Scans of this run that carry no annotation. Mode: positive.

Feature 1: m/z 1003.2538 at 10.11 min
197.0579 20
214.0350 12
242.9173 10
267.9869 10
281.0377 11
282.0357 20
283.9419 11
285.0009 14
295.1343 13
342.0081 14
343.1646 14
355.0670 25
356.0659 19
371.0961 12
375.0936 13
413.1797 18
445.1394 18
623.9890 13
625.2756 10
746.2776 11
839.2606 11
1003.2516 100

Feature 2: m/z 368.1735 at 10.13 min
80.9180 37
111.9881 25
123.0182 41
132.9751 36
153.0300 39
165.0711 26
181.0292 35
181.0640 39
183.0407 51
187.0888 27
197.0550 25
222.1026 39
226.1964 26
237.0960 100
251.1108 33
263.1093 25
273.0984 25
285.9476 35
295.1325 30
327.0000 41
366.1898 34
366.3596 25

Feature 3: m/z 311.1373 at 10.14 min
90.9530 14
91.0513 11
106.9214 12
123.0210 15
139.0063 12
149.0370 13
151.0911 13
158.9449 10
165.0273 12
176.0077 12
181.0653 24
184.8671 10
193.1041 11
223.0740 10
229.0281 11
233.0777 10
237.0931 29
251.1114 15
271.0469 13
309.1200 47
309.1466 39
311.1359 100

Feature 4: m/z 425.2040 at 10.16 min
87.0260 11
90.9475 34
123.0148 18
137.0346 14
165.0739 13
181.0658 22
193.0632 21
209.0617 15
237.0963 26
253.0824 13
253.1260 17
255.1041 15
291.1452 12
295.1388 11
310.1277 15
340.9515 13
342.9768 12
367.2052 14
386.9666 11
423.1903 55
423.2313 16
425.2056 100

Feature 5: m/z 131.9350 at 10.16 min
103.9295 6
121.9408 100
131.9383 46

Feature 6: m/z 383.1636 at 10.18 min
115.0481 19
123.0143 70
137.0340 100
179.0520 38
191.0492 23
195.0831 20
210.0634 19
225.0931 29
232.0373 20
233.1383 41
250.1632 24
257.1254 24
269.0745 20
273.1004 22
281.1150 24
283.1025 31
293.1416 20
295.1419 33
325.1612 31
381.1367 26
381.1812 97
381.2518 24

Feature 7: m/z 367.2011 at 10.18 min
80.9164 76
95.0551 54
108.0632 41
123.0135 100
137.0361 43
179.0479 58
181.0618 56
189.0241 46
205.0652 40
217.0634 83
237.0957 76
250.1772 43
257.0274 44
267.1143 54
279.1074 53
279.1384 46
293.1264 66
295.1373 88
298.9738 55
307.1712 51
365.1447 73
365.1791 89

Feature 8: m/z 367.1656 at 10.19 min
80.9155 21
99.0569 14
121.0423 11
132.0523 11
135.0549 11
136.0558 14
137.0309 13
140.0914 13
164.9879 12
181.0620 18
193.0649 20
195.0769 13
197.0598 35
223.0792 11
237.0965 44
239.1142 12
265.0938 14
307.1437 17
309.1204 18
324.3560 12
365.1884 75
367.1648 100

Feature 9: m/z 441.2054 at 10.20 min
80.9169 31
121.0385 18
123.0165 32
137.0353 37
175.0116 25
179.0813 26
181.0662 19
185.0572 17
191.0470 29
205.0305 22
209.0640 22
223.0772 31
235.1120 18
239.1224 16
268.9496 16
319.1716 21
325.1550 17
326.9970 18
365.1247 17
439.1936 35
439.2379 49
441.1995 100

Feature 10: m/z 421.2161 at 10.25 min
90.9464 25
137.0352 21
146.9579 21
158.9383 26
164.0625 21
179.0839 26
181.0643 22
206.1099 20
216.9058 52
226.9330 43
235.0779 17
235.1147 24
250.9450 17
253.0899 20
303.1231 16
337.1536 17
353.1528 16
363.0704 17
375.1553 17
419.2010 27
419.2839 18
421.2168 100

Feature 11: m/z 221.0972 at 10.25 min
90.9464 6
123.0560 15
161.0030 10
162.9751 8
176.0919 7
176.9720 12
178.9837 10
180.0884 9
181.0967 9
202.1005 5
203.0155 7
221.1001 100

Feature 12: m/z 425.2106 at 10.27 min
123.0173 20
131.9820 9
133.9666 8
137.0314 12
163.0543 19
181.0640 18
191.0095 10
195.0447 9
218.9020 9
226.9396 9
228.2150 9
235.1167 11
237.0977 15
295.1382 11
307.1441 8
359.0984 11
364.2946 10
365.2049 8
381.0907 8
389.1878 8
423.1970 62
425.2074 100

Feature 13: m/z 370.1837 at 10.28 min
107.9407 46
123.0143 38
137.0354 49
153.0242 47
175.0184 30
181.0645 53
183.0461 86
197.0609 72
211.0762 29
244.0409 35
253.1005 38
285.1028 36
291.1107 31
295.1475 47
301.0934 33
301.1221 36
302.1210 32
303.0361 31
354.2619 34
368.1727 30
368.4218 100
370.1887 85

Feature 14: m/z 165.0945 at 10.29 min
80.9161 9
83.0315 8
124.0618 28
125.0479 13
141.9522 5
148.0629 7
165.0931 100

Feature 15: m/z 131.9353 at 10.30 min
86.0662 5
103.9278 13
121.9414 100
131.9376 67

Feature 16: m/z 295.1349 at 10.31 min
90.9465 100
114.0691 10
123.0164 21
156.1528 16
158.9440 75
169.0306 18
177.0529 12
179.0503 54
180.0512 11
181.0664 18
182.1745 10
182.8773 19
195.0832 12
200.9385 10
209.0636 10
226.9391 15
227.9600 11
235.1167 29
237.0959 34
238.1112 13
293.1255 28
293.1646 12

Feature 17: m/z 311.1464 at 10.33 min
93.0439 17
107.9402 26
123.0176 31
137.0352 22
138.0397 15
158.9454 19
179.0520 21
181.0639 22
183.0426 22
184.1508 18
197.0651 15
237.0915 21
239.0755 21
249.0976 18
251.1165 23
253.0840 26
263.1443 15
268.2872 20
309.1177 100
309.1522 25
309.1916 23
309.3174 18

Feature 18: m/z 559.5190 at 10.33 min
80.9175 18
90.9483 13
123.0183 8
138.0456 8
181.0613 10
216.9079 9
283.9593 8
295.1305 9
352.8905 10
354.8847 9
354.9615 15
390.1350 8
420.2608 8
425.0545 9
443.2311 10
461.2526 8
518.9888 8
556.2482 8
557.2613 15
557.3088 11
557.4888 10
559.5154 100

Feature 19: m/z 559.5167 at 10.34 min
90.9465 15
123.0577 4
124.0764 4
158.9459 6
216.9066 6
218.9000 7
226.9340 7
285.1210 4
304.2195 5
313.0542 6
313.1529 9
319.1833 6
320.1082 5
378.0207 5
415.1360 4
425.2107 4
441.1929 5
499.1594 5
556.2739 7
557.2735 10
557.3723 7
559.5147 100

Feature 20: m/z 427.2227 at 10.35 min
82.9176 13
90.9477 57
121.0374 21
123.0151 20
137.0389 26
158.9442 22
166.0408 13
181.0654 21
186.9724 13
197.0944 14
209.0579 22
226.9370 43
237.0955 44
253.0917 17
267.1090 15
273.0282 14
295.1018 31
365.2220 15
425.1773 24
425.2125 100
425.2860 13
427.2223 85

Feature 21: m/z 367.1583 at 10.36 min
80.9186 21
123.0172 17
124.9959 15
137.0342 15
138.0432 17
158.9443 23
164.0615 19
184.8645 10
193.0678 35
208.0569 10
228.9922 10
237.0979 33
253.1285 17
301.1158 15
301.1687 14
305.1743 14
309.1161 13
311.1304 17
340.1411 13
365.1510 34
365.1878 67
367.1630 100

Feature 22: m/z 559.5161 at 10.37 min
80.9195 4
123.0156 5
158.9440 3
165.0747 2
181.0635 5
216.9039 4
222.0984 2
226.9310 3
253.0933 4
269.0651 3
293.1250 2
308.9476 2
313.2982 2
357.1933 3
360.8296 2
367.1963 3
403.3165 2
431.1825 2
489.2320 2
556.2742 3
557.2996 3
559.5159 100

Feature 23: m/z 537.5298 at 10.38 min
123.0153 17
137.0341 16
158.9453 18
209.0646 12
223.0786 12
226.9404 26
251.1109 30
265.1087 12
277.1350 13
281.2881 18
282.2660 100
283.2755 16
291.0960 13
293.1193 15
294.1650 12
295.1389 15
299.2957 23
399.1916 14
533.2501 14
535.2422 23
535.2839 18
537.5325 62

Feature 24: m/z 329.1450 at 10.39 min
88.0515 33
90.9480 59
93.0004 38
97.0385 35
109.9458 41
115.0506 34
123.0179 80
123.0553 64
132.9621 100
137.0328 64
155.9937 41
158.9414 37
162.9813 51
175.9346 32
183.0437 49
198.0659 37
209.0602 33
255.1082 60
257.0384 59
270.2958 38
289.1410 36
327.1254 77

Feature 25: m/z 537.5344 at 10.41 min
83.0312 20
90.9514 14
198.9379 15
201.9308 14
221.0993 23
226.9341 21
271.0432 14
276.2342 14
281.2795 15
282.2666 100
283.2662 37
291.1601 14
299.2986 17
399.1909 16
407.2311 15
449.2372 21
451.1714 14
479.2917 14
535.2466 27
535.2829 35
535.3235 22
537.5308 59

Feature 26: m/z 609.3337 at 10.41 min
80.9172 11
158.9433 10
191.0250 12
198.0591 11
200.9324 11
252.1101 8
278.1448 9
281.1251 8
285.0070 7
293.1319 9
295.1426 18
297.0811 9
299.1255 13
321.1473 7
329.1587 13
343.1591 11
361.1223 17
439.9552 8
490.2821 9
606.4802 9
607.3790 12
609.3375 100

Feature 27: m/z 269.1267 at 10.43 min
80.9164 21
86.0319 34
98.8922 26
100.0875 25
109.0764 21
123.0213 28
134.9865 40
137.0347 36
139.1273 27
158.9434 26
171.0829 29
172.0697 35
186.2032 66
187.2006 23
189.0966 22
208.1240 23
211.0736 25
226.1989 24
226.2397 27
235.1105 38
253.0632 23
269.1245 100

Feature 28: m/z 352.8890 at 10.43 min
80.9188 57
90.9464 48
97.0732 14
109.0729 13
123.0167 16
123.0884 13
158.9432 18
175.0119 18
181.0234 13
181.0630 37
193.0710 14
216.9056 23
217.0288 16
223.0777 20
226.9407 28
231.1182 13
239.0768 12
286.9849 18
294.9549 12
326.0565 15
351.1678 100
351.2054 55

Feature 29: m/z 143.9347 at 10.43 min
103.9291 14
121.9407 100
131.9375 67

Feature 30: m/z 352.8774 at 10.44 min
80.9181 12
123.0185 12
132.9628 10
163.0546 10
193.0655 10
207.0792 10
216.9048 10
217.9088 11
223.0774 13
224.0721 9
226.9389 31
251.1065 11
261.1315 9
287.1383 11
291.1468 17
293.0976 12
293.1299 16
296.1189 12
315.1346 15
351.1378 43
351.1669 100
351.2171 17

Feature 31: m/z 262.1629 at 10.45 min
77.9379 40
90.9450 100
109.0749 29
117.9807 24
118.9848 75
133.0187 34
145.0061 49
149.0446 38
156.9624 43
164.0892 28
176.0991 42
203.0358 34
204.9776 44
205.0371 84
205.1008 36
207.0997 44
222.0650 35
222.9569 39
229.0639 35
245.1399 44

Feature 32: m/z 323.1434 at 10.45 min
80.9170 25
134.1485 23
138.0364 34
158.9439 22
165.1420 28
177.0690 24
180.0553 25
184.9697 33
188.9813 27
189.0235 22
191.0479 40
235.1192 37
237.0950 61
265.0930 100
266.9727 23
267.0759 32
279.1090 27
279.1416 24
316.8496 24
321.1275 78
321.1515 88
321.2252 38

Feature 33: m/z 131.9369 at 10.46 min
90.9044 4
103.9278 18
121.9403 100
122.9397 6
131.9377 93

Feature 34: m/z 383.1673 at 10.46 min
123.0181 35
139.0490 21
179.0776 25
181.0679 21
197.0639 38
206.0652 21
216.9045 23
217.0799 21
223.0812 32
225.0948 30
237.0872 32
247.0455 36
251.0784 32
253.0876 27
311.1420 31
314.1422 27
315.1829 56
317.0853 34
321.1137 20
325.1541 29
381.1813 84
383.1620 100

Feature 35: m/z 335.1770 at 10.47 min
80.9172 10
123.0145 15
135.0965 11
198.9775 26
206.0668 12
206.1050 10
207.1112 12
208.9566 13
218.1124 12
249.0589 13
264.2248 13
266.9777 37
267.1100 33
275.1082 19
278.1239 16
279.1433 10
316.2932 11
319.1535 11
333.1567 24
333.1941 29
333.3157 12
335.1727 100

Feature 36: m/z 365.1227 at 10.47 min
90.9461 41
96.8958 47
152.0506 22
158.9422 54
159.9487 33
181.0627 22
191.0149 26
213.1263 21
226.9354 100
228.9962 27
235.1187 22
237.0969 35
238.1005 28
249.0903 29
261.0278 25
279.1479 23
305.1592 29
307.1413 26
340.8821 35
363.1794 47
363.2307 41
363.2905 23

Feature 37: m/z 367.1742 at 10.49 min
80.9169 18
121.0361 15
123.0211 21
124.9987 21
137.0332 19
164.0602 18
164.9921 15
181.0658 21
183.0443 14
195.0868 16
223.0797 18
233.0769 16
237.0633 17
237.0936 32
253.1268 19
293.1260 18
293.1637 18
300.9554 16
307.1769 23
309.1594 19
365.1518 78
365.1875 100

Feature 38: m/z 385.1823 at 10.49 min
106.9387 16
117.0348 15
123.0166 33
135.0559 16
154.0723 13
183.0484 23
197.0628 31
223.0762 22
245.0649 13
251.1113 19
253.0921 14
255.1049 28
295.1375 14
301.0913 15
315.1834 31
317.0860 13
318.0905 17
327.0691 13
383.1931 66
383.2305 13
383.2672 16
385.1772 100

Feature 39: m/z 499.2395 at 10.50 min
95.0191 18
101.0451 14
123.0165 40
124.9981 17
184.9601 18
205.1074 15
211.0452 14
226.9368 100
237.0009 14
251.1117 15
253.0914 13
330.1668 15
365.1495 17
386.0209 13
412.2512 13
431.0040 12
431.1512 16
431.1805 17
435.3481 14
439.2115 15
497.2335 79
499.2458 46

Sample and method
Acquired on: maXis
Study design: Evaluation of a fecal sampling kit by LC-MS, comparing swab storage solutions of 95% versus 100% ethanol. Kit components (swabs, solutions) and solvents were run as blanks alongside human fecal swab samples.
Sample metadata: run type: blank
Data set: 20200205 FecalKit LCMS Evaluation
Keywords: fecal, swabs
MassIVE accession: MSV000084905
